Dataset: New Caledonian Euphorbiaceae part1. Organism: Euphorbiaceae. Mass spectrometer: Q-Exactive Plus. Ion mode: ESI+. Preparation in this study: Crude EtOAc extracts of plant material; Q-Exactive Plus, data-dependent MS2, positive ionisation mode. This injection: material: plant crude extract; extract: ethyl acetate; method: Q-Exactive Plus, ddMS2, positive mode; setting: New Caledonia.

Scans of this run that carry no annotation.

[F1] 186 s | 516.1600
{178.0576;0.19 177.0542;1.00 146.0315;0.04 145.0281;0.26 127.0388;0.05 109.0286;0.04}

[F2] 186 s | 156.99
{144.9658;0.03 133.9744;0.13 133.9499;0.04 126.9552;0.07 125.0024;1.00 115.9640;0.58 110.0713;0.04 106.9920;0.61 97.0078;0.30 92.9483;0.06 78.9973;0.10 74.9379;0.18 72.9375;0.03 53.9397;0.05}

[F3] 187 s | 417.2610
{417.2627;1.00 399.2522;0.20 395.2776;0.04 241.0115;0.03 233.1147;0.12 191.0694;0.06 181.0491;0.24 173.0590;0.14 167.0699;0.51 97.9098;0.03}

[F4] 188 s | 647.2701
{491.6584;0.05 327.1061;0.04 309.1451;0.06 172.8135;0.06 105.0335;1.00 99.8933;0.05}

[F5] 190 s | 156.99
{133.9743;0.14 133.9500;0.04 126.9552;0.07 125.0023;1.00 115.9640;0.65 113.9636;0.03 110.0715;0.03 106.9920;0.65 97.0077;0.30 92.9483;0.07 78.9973;0.11 74.9379;0.20 72.9376;0.03 53.9396;0.05}

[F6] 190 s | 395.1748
{312.1192;0.05 311.1165;0.54 182.1535;0.13 99.1000;0.05 98.0966;1.00 64.0328;0.09}

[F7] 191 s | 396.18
{312.1192;0.13 311.1165;0.43 182.1535;0.14 99.0997;0.11 98.0966;1.00}

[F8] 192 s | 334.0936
{282.9954;0.05 190.0461;0.10 145.0541;1.00 103.0326;0.42 100.9793;0.05 95.8678;0.05 85.0512;0.67 61.0111;0.21 58.0405;0.28}

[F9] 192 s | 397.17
{313.1133;0.18 312.1194;0.35 311.1168;0.13 183.1574;0.09 182.1539;0.11 114.0914;0.05 99.0999;0.31 98.0966;1.00 96.0810;0.03 57.0705;0.03}

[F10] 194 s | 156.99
{133.9744;0.16 126.9553;0.07 125.0024;1.00 115.9641;0.64 113.9638;0.03 110.0715;0.04 106.9921;0.67 97.0078;0.28 92.9483;0.06 78.9974;0.10 74.9380;0.20 72.9375;0.03 53.9397;0.05}

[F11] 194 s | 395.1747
{312.1194;0.06 311.1165;0.55 182.1536;0.18 99.0999;0.04 98.0966;1.00}

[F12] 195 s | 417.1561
{417.1567;1.00 355.2350;0.04 269.7369;0.04 260.9955;0.04 236.0080;0.04 191.0717;0.06 182.1537;0.09 182.0532;0.05 181.0483;0.35 173.0587;0.08 168.0728;0.05 167.0697;0.64 105.0973;0.04 98.0964;0.23}

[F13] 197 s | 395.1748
{312.1199;0.06 311.1164;0.56 182.1535;0.16 99.0996;0.03 98.0966;1.00}

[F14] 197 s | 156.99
{133.9744;0.14 133.9499;0.03 126.9552;0.07 125.0024;1.00 115.9640;0.57 113.9637;0.03 110.0713;0.04 106.9920;0.63 97.0078;0.29 92.9483;0.06 78.9974;0.11 74.9379;0.17 53.9397;0.04}

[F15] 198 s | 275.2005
{275.1996;1.00 159.1167;0.27 147.1164;0.65 145.1005;0.32 133.1010;0.82 121.1012;0.25 119.0855;0.64 107.0856;0.36 105.0700;0.70 95.0858;0.28 93.0701;0.29 91.0545;0.34 81.0702;0.40 67.0547;0.25}

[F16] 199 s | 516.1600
{178.0576;0.18 177.0543;1.00 146.0314;0.04 145.0281;0.28 127.0388;0.05 109.0284;0.04}

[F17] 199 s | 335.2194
{335.2181;1.00 317.2086;0.18 279.7229;0.04 277.1753;0.04 95.0857;0.05}

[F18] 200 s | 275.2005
{275.2002;0.64 147.1165;0.54 145.1009;0.31 133.1010;1.00 121.1011;0.23 119.0856;0.71 107.0857;0.41 105.0700;0.73 95.0858;0.31 93.0701;0.35 91.0545;0.40 81.0703;0.44 79.0547;0.23 67.0547;0.28}

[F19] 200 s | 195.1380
{195.1380;0.27 159.1166;0.26 149.1328;0.27 135.1167;0.66 133.1010;0.49 118.9248;0.38 107.0856;0.35 95.0858;0.45 93.0702;0.65 91.0545;0.37 90.9481;0.34 81.0703;1.00 79.0547;0.34 67.0548;0.55}

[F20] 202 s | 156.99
{133.9745;0.16 133.9500;0.04 126.9553;0.06 125.0025;1.00 115.9641;0.70 113.9637;0.04 110.0714;0.05 106.9921;0.67 97.0078;0.31 92.9483;0.07 78.9974;0.10 74.9380;0.22 72.9375;0.03 53.9397;0.05}

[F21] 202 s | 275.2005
{275.2001;0.89 147.1165;0.62 145.1009;0.35 133.1010;1.00 121.1012;0.25 119.0855;0.70 107.0855;0.37 105.0700;0.70 95.0858;0.28 93.0701;0.32 91.0545;0.44 81.0702;0.44 69.0704;0.25 67.0547;0.26}

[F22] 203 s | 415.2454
{415.2462;1.00 397.2350;0.12 231.1002;0.06 172.9856;0.03 114.0915;0.10}

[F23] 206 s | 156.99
{133.9744;0.16 126.9553;0.07 125.0024;1.00 115.9641;0.72 113.9637;0.04 110.0714;0.04 106.9920;0.64 97.0078;0.28 92.9484;0.07 78.9974;0.10 74.9380;0.22 72.9376;0.03 53.9397;0.05}

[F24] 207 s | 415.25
{415.2450;1.00 397.2350;0.07 336.0929;0.04 114.0913;0.08}

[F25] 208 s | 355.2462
{355.2452;1.00 348.2317;0.07 346.7892;0.06 337.2206;0.11 308.8967;0.10 258.8624;0.07 166.1174;0.05 114.0913;0.41 91.0575;0.10 81.0775;0.05 73.0475;0.06}

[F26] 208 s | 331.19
{331.1872;1.00 316.0559;0.46 313.1779;0.04 308.8683;0.04 301.0340;0.05 285.8526;0.17 254.8811;0.03 90.9589;0.03 90.0714;0.03 78.9916;0.03}

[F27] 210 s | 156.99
{133.9744;0.20 133.9502;0.04 126.9552;0.07 125.0024;1.00 115.9641;0.83 113.9637;0.04 110.0713;0.04 106.9921;0.65 97.0078;0.30 92.9483;0.09 78.9974;0.10 74.9380;0.27 72.9376;0.04 53.9396;0.04}

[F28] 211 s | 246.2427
{246.2422;1.00 228.2322;0.10 222.9308;0.01 207.8752;0.01 197.9101;0.01 183.9243;0.02 177.0908;0.01 145.1009;0.01 106.0864;0.11 105.0702;0.01 102.0914;0.04 88.0761;0.11 70.0655;0.03 57.0704;0.03}

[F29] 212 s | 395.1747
{312.1191;0.05 311.1163;0.56 182.1534;0.13 99.0999;0.04 98.0966;1.00}

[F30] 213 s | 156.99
{133.9744;0.19 133.9502;0.04 126.9552;0.06 125.0024;1.00 115.9641;0.86 114.9657;0.03 110.0713;0.04 106.9920;0.65 97.0078;0.30 92.9483;0.08 78.9974;0.11 74.9380;0.25 72.9376;0.04 53.9397;0.05}
